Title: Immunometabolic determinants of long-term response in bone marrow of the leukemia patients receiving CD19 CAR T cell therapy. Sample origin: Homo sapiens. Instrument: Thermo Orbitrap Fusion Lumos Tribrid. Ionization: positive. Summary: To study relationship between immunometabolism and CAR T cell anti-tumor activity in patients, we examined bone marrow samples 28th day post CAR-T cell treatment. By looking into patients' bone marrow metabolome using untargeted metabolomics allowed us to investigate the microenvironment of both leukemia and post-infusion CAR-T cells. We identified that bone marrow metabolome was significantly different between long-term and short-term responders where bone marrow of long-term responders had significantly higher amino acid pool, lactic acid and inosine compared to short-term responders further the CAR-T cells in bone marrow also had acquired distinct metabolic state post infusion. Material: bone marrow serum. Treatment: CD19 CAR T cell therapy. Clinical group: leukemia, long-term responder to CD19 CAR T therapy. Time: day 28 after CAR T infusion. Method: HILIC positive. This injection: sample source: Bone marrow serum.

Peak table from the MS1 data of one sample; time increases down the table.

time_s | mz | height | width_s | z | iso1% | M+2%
199 | 196.1260 | 1.8e5 | 23 | - | - | -
200 | 730.5378 | 1.6e6 | 13 | - | - | -
200 | 214.2529 | 1.9e5 | 11 | - | - | -
200 | 299.1619 | 1.8e5 | 43 | - | - | -
200 | 219.0958 | 1.8e5 | 32 | - | - | -
200 | 222.1489 | 1.7e5 | 37 | - | - | -
201 | 279.0934 | 6.2e5 | 5 | - | - | -
201 | 286.0979 | 2.2e5 | 12 | - | - | -
201 | 338.3417 | 2.0e5 | 31 | - | - | -
201 | 214.9876 | 1.9e5 | 5 | - | - | -
201 | 318.1612 | 1.9e5 | 14 | - | - | -
201 | 704.5775 | 1.8e5 | 14 | - | - | -
201 | 135.0440 | 1.8e5 | 15 | - | - | -
201 | 211.1691 | 1.6e5 | 6 | - | - | -
202 | 238.1439 | 9.5e5 | 123 | - | - | -
202 | 209.1536 | 4.3e5 | 43 | - | - | -
202 | 106.0862 | 3.3e5 | 18 | - | - | -
202 | 128.0706 | 2.4e5 | 27 | - | - | -
202 | 191.0703 | 2.2e5 | 29 | - | - | -
202 | 152.0707 | 2.1e5 | 31 | - | - | -
202 | 130.0651 | 2.0e5 | 21 | - | - | -
202 | 119.0855 | 1.7e5 | 15 | - | - | -
202 | 157.0760 | 1.6e5 | 19 | - | - | -
202 | 248.2221 | 7.1e5 | 11 | - | - | -
202 | 769.5564 | 2.8e5 | 11 | - | - | -
202 | 232.9982 | 2.6e5 | 67 | - | - | -
202 | 207.1239 | 2.1e5 | 31 | - | - | -
202 | 391.1670 | 1.7e5 | 24 | - | - | -
203 | 95.0855 | 2.9e5 | 29 | - | - | -
203 | 766.5360 | 2.8e5 | 10 | 1 | 51 | -
203 | 244.1908 | 6.2e5 | 44 | - | - | -
203 | 198.1852 | 2.5e5 | 22 | - | - | -
203 | 336.3261 | 2.4e5 | 41 | - | - | -
204 | 256.2999 | 3.8e5 | 51 | - | - | -
204 | 764.5217 | 3.4e5 | 11 | 1 | 60 | -
204 | 172.1333 | 2.2e5 | 10 | - | - | -
204 | 380.3369 | 1.8e5 | 20 | - | - | -
204 | 468.3890 | 1.7e5 | 22 | - | - | -
204 | 146.0601 | 2.1e5 | 18 | - | - | -
204 | 101.0597 | 1.6e5 | 10 | - | - | -
205 | 122.0712 | 2.6e5 | 16 | - | - | -
205 | 295.1372 | 2.1e5 | 24 | - | - | -
206 | 137.0458 | 4.0e5 | 13 | - | - | -
206 | 704.5220 | 3.4e5 | 13 | - | - | -
206 | 292.1182 | 2.1e5 | 32 | - | - | -
206 | 353.3244 | 1.7e5 | 17 | - | - | -
206 | 271.0143 | 2.7e5 | 7 | - | - | -
206 | 204.1053 | 1.9e5 | 12 | - | - | -
206 | 261.1310 | 1.7e5 | 10 | - | - | -
207 | 462.2026 | 4.5e5 | 17 | - | - | -
207 | 186.2217 | 1.9e5 | 31 | - | - | -
207 | 116.1070 | 1.7e5 | 28 | - | - | -
207 | 178.2890 | 7.9e5 | 7 | - | - | -
207 | 706.5372 | 5.6e5 | 13 | 1 | 35 | -
207 | 186.1125 | 3.4e5 | 11 | - | - | -
207 | 508.3395 | 1.8e5 | 41 | - | - | -
207 | 88.0505 | 1.8e5 | 25 | - | - | -
208 | 156.1131 | 5.6e5 | 50 | - | - | -
208 | 219.0571 | 4.8e5 | 32 | - | - | -
208 | 350.1575 | 3.2e5 | 44 | - | - | -
208 | 242.2117 | 2.5e5 | 20 | - | - | -
208 | 162.0549 | 2.3e5 | 23 | - | - | -
208 | 464.2826 | 2.3e5 | 28 | - | - | -
208 | 229.1992 | 1.8e5 | 38 | - | - | -
208 | 344.2278 | 1.7e5 | 40 | - | - | -
208 | 199.1804 | 1.6e5 | 17 | - | - | -
208 | 294.2064 | 1.6e5 | 29 | - | - | -
208 | 280.1366 | 5.2e5 | 44 | - | - | -
209 | 97.0760 | 8.5e5 | 66 | - | - | -
209 | 158.9641 | 1.7e5 | 6 | - | - | -
210 | 740.5217 | 4.5e5 | 10 | 1 | 47 | -
210 | 125.0903 | 1.9e5 | 33 | - | - | -
210 | 86.0600 | 9.8e5 | 26 | - | - | -
210 | 153.0597 | 3.3e5 | 4 | - | - | -
210 | 310.2013 | 1.8e5 | 15 | - | - | -
211 | 311.1854 | 1.7e5 | 8 | - | - | -
211 | 219.1745 | 1.7e5 | 37 | - | - | -
211 | 121.0648 | 4.6e5 | 44 | - | - | -
211 | 97.0648 | 2.8e5 | 41 | - | - | -
211 | 186.9944 | 2.0e5 | 6 | - | - | -
211 | 283.0787 | 1.8e5 | 36 | - | - | -
211 | 354.3366 | 1.7e5 | 39 | - | - | -
211 | 270.2426 | 1.6e5 | 32 | - | - | -
212 | 151.0615 | 1.1e6 | 16 | - | - | -
212 | 112.0757 | 4.8e5 | 48 | - | - | -
212 | 264.1463 | 3.5e5 | 37 | - | - | -
212 | 426.3215 | 2.6e5 | 12 | - | - | -
212 | 704.5772 | 2.1e5 | 22 | - | - | -
212 | 198.1488 | 1.9e5 | 17 | - | - | -
212 | 319.2845 | 1.8e5 | 29 | - | - | -
212 | 153.1386 | 1.6e5 | 42 | - | - | -
212 | 250.1439 | 1.6e5 | 33 | - | - | -
212 | 168.0655 | 1.6e5 | 16 | - | - | -
213 | 283.1039 | 4.1e5 | 16 | - | - | -
213 | 169.0972 | 2.0e5 | 34 | - | - | -
213 | 153.0743 | 4.7e5 | 5 | - | - | -
213 | 264.1728 | 2.1e5 | 5 | - | - | -
214 | 114.0661 | 1.4e6 | 6 | - | - | -
214 | 250.0252 | 2.3e5 | 32 | - | - | -
214 | 355.2631 | 2.1e5 | 13 | - | - | -
